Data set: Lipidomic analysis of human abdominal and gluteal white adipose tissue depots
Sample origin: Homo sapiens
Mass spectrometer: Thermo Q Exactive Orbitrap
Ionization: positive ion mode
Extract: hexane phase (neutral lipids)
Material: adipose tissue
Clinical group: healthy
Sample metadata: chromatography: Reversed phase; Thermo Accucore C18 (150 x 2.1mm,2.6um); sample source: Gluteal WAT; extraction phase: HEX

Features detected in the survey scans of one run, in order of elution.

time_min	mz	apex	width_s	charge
0.28	382.8373	3.2e4	19	-
0.37	544.4235	2.5e4	32	-
0.41	593.3777	3.3e4	19	-
0.41	371.2794	2.8e4	29	-
0.41	271.1540	2.5e4	21	-
0.41	423.2754	2.5e4	32	-
0.46	504.3206	3.2e4	32	-
0.46	906.7754	3.0e4	19	-
0.46	363.8305	2.9e4	19	-
0.46	257.0997	2.7e4	29	-
0.46	402.3582	2.6e4	16	-
0.50	385.8730	3.1e4	29	-
0.50	307.8569	2.8e4	24	-
0.50	369.2636	2.6e4	16	-
0.55	266.1731	2.8e4	24	-
0.55	794.6849	2.7e4	11	-
0.64	645.9687	3.6e4	16	-
0.64	300.2535	2.9e4	24	-
0.77	520.3335	1.1e6	8	-
0.77	316.2121	6.6e5	13	-
0.77	564.3599	5.3e5	11	-
0.77	608.3859	2.5e5	11	-
0.77	652.4124	1.9e5	13	-
0.77	330.2276	1.8e5	27	-
0.77	492.8847	1.4e5	13	-
0.77	637.4039	1.3e5	8	-
0.77	379.9169	1.1e5	19	-
0.81	261.1121	1.3e6	8	-
0.81	273.1369	8.7e5	8	-
0.81	430.2653	3.3e5	8	-
0.86	270.1914	1.4e6	8	-
0.86	402.2703	1.4e6	8	-
0.86	342.2126	1.3e6	11	-
0.86	298.1864	1.1e6	11	-
0.86	386.2389	9.4e5	11	-
0.86	273.1675	5.8e5	13	-
0.86	328.2332	5.4e5	11	-
0.86	400.2545	3.3e5	8	-
0.86	261.2224	2.9e5	16	-
0.86	372.2596	2.4e5	11	-
0.86	300.2782	1.8e5	14	-
0.86	269.1374	1.8e5	14	-
0.86	257.1365	1.4e5	22	-
0.90	268.2122	9.8e5	11	-
0.90	299.1105	5.2e5	11	-
0.90	255.1574	4.7e5	11	-
0.90	309.2274	3.4e5	11	-
0.90	277.1286	2.9e5	8	-
0.90	384.2962	2.2e5	11	-
0.90	293.1962	2.1e5	14	-
0.90	267.1594	1.1e5	35	-
0.95	291.2533	1.7e5	22	-
0.95	310.2228	1.1e5	14	-
0.95	368.2643	9.4e4	16	-
0.95	369.2613	7.3e4	16	-
0.95	330.1913	7.2e4	16	-
0.95	295.1533	5.8e4	16	-
0.99	262.1288	8.9e5	8	-
0.99	474.3067	2.6e5	11	-
0.99	860.5951	2.6e5	11	-
0.99	686.4962	2.1e5	11	-
0.99	328.2123	2.1e5	13	-
0.99	299.1833	2.1e5	8	-
0.99	337.2005	1.7e5	13	-
0.99	730.5227	1.6e5	19	-
0.99	285.1334	1.3e5	11	-
0.99	279.0934	1.1e5	14	-
0.99	344.2432	9.6e4	24	-
0.99	342.3003	7.3e4	67	-
0.99	297.2062	5.1e4	35	-
0.99	272.2225	4.8e4	72	-
0.99	316.2486	4.8e4	22	-
1.04	304.3001	1.1e6	11	1
1.04	376.3061	8.3e5	11	1
1.04	357.1472	6.4e5	11	1
1.04	371.1630	6.0e5	11	-
1.04	375.3220	4.1e5	14	1
1.04	343.2957	4.1e5	8	-
1.04	311.1855	3.9e5	11	-
1.04	319.2846	3.6e5	11	-
1.04	371.3271	3.5e5	11	-
1.04	326.1964	3.5e5	11	-
1.04	468.3903	3.1e5	16	-
1.04	329.0054	3.0e5	11	-
1.04	354.2279	2.9e5	11	-
1.04	395.3646	2.9e5	19	-
1.04	682.3642	2.6e5	11	-
1.04	327.0083	2.3e5	13	-
1.04	392.2648	2.2e5	14	-
1.04	271.1886	2.2e5	14	-
1.04	288.2536	2.1e5	13	-
1.04	356.2433	2.1e5	11	-
1.04	343.1313	1.9e5	11	-
1.04	385.1786	1.9e5	19	-
1.04	295.1907	1.9e5	11	-
1.04	265.1803	1.8e5	16	-
1.04	362.2887	1.8e5	11	-
1.04	294.2640	1.6e5	8	-
1.04	491.1127	1.6e5	8	-
1.04	267.1233	1.5e5	11	-
1.04	336.3111	1.4e5	16	-
1.04	332.2797	1.4e5	11	-
1.04	329.2798	1.4e5	11	-
1.04	372.2385	1.3e5	19	-
1.04	370.2230	1.3e5	8	-
1.04	382.2589	1.2e5	16	-
1.04	592.3729	1.2e5	8	-
1.04	341.2690	1.1e5	11	-
1.04	330.2642	1.1e5	32	-
1.04	253.1436	9.7e4	22	-
1.04	390.3218	9.7e4	16	-
1.04	302.2330	8.9e4	19	-
1.04	270.3159	8.9e4	11	-
1.04	358.2230	7.8e4	19	-
1.04	281.1383	7.6e4	11	-
1.04	281.2113	6.5e4	102	-
1.04	254.1391	5.5e4	62	-
1.08	284.3315	1.1e6	22	1
1.08	330.3369	3.7e5	16	-
1.08	429.1221	9.7e4	11	-
1.08	376.2700	8.2e4	16	-
1.08	356.3891	6.8e4	19	-
1.08	580.9181	5.3e4	72	-
1.08	271.1540	4.2e4	43	-
1.13	297.1697	7.2e4	22	-
1.17	298.2017	6.1e5	11	-
1.17	310.2017	4.9e5	11	-
1.17	293.1749	2.0e5	13	-
1.17	338.2328	1.9e5	11	-
1.17	326.2329	1.6e5	22	-
1.17	269.1750	9.1e4	40	-
1.17	308.7627	8.6e4	11	-
1.17	250.8041	8.0e4	11	-
1.17	274.2017	7.9e4	27	-
1.17	368.8227	6.6e4	128	-
1.17	302.1966	6.2e4	38	-
1.17	280.8382	4.5e4	13	-
1.17	342.8084	3.8e4	13	-
1.17	326.8234	3.2e4	11	-
1.22	328.1336	2.6e5	11	-
1.22	342.2279	2.2e5	11	-
1.22	370.2591	8.5e4	24	-
1.22	314.2328	7.8e4	19	-
1.22	425.3164	6.9e4	11	-
1.22	268.8648	6.0e4	56	-
1.22	286.8469	3.5e4	11	-
1.26	325.2013	1.4e5	43	-
1.26	284.9081	6.7e4	144	-
1.26	653.5563	3.1e4	16	-
1.31	283.1908	4.0e5	11	-
1.31	300.2174	1.9e5	11	-
1.31	462.3304	4.0e4	64	-
1.31	341.2324	3.5e4	16	-
1.35	323.2222	3.8e5	8	-
1.35	356.2436	3.2e5	13	-
1.35	384.2749	1.2e5	21	-
1.35	299.1758	1.0e5	13	-
1.35	316.1545	7.6e4	21	-
1.35	286.9489	6.1e4	125	-
1.35	353.8422	4.0e4	46	-
1.35	352.8370	3.9e4	16	-
1.35	713.6127	3.6e4	19	-
1.35	790.6570	3.6e4	24	-
1.35	404.8393	3.3e4	59	-
1.40	348.2384	1.2e6	16	-
1.40	309.2064	2.5e5	24	-
1.40	267.9179	8.7e4	134	-
1.40	336.8521	4.8e4	88	-
1.40	319.8799	4.5e4	104	-
1.40	280.2354	4.3e4	125	-
1.40	916.7974	3.7e4	51	-
1.40	768.7064	3.5e4	13	-
1.40	776.6410	3.4e4	32	-
1.44	284.8500	1.1e5	104	-
1.44	670.5625	5.8e4	195	-
1.44	780.6351	4.6e4	70	-
1.44	768.6352	4.1e4	38	-
1.44	642.5324	4.1e4	107	-
1.44	297.8978	4.0e4	40	-
1.44	818.5755	3.6e4	21	-
1.44	768.6687	3.4e4	27	-
1.44	888.7660	3.4e4	19	-
1.44	392.2885	3.2e4	35	-
1.44	490.3751	3.2e4	19	-
1.48	336.2535	3.9e5	11	-
1.48	337.2375	3.9e5	11	-
1.48	281.1751	3.6e5	13	-
1.48	259.1697	1.2e5	13	-
1.48	311.8688	8.8e4	208	-
1.48	361.1993	8.1e4	13	-
1.48	263.1646	6.9e4	40	-
1.48	283.2269	6.4e4	208	-
1.48	697.5816	6.0e4	112	-
1.48	440.3180	5.5e4	19	-
1.48	873.7745	5.5e4	125	-
1.48	684.5755	5.1e4	147	-
1.48	552.3940	5.0e4	75	-
1.48	652.4121	5.0e4	96	-
1.48	338.8491	5.0e4	27	-
1.48	766.6921	4.5e4	61	-
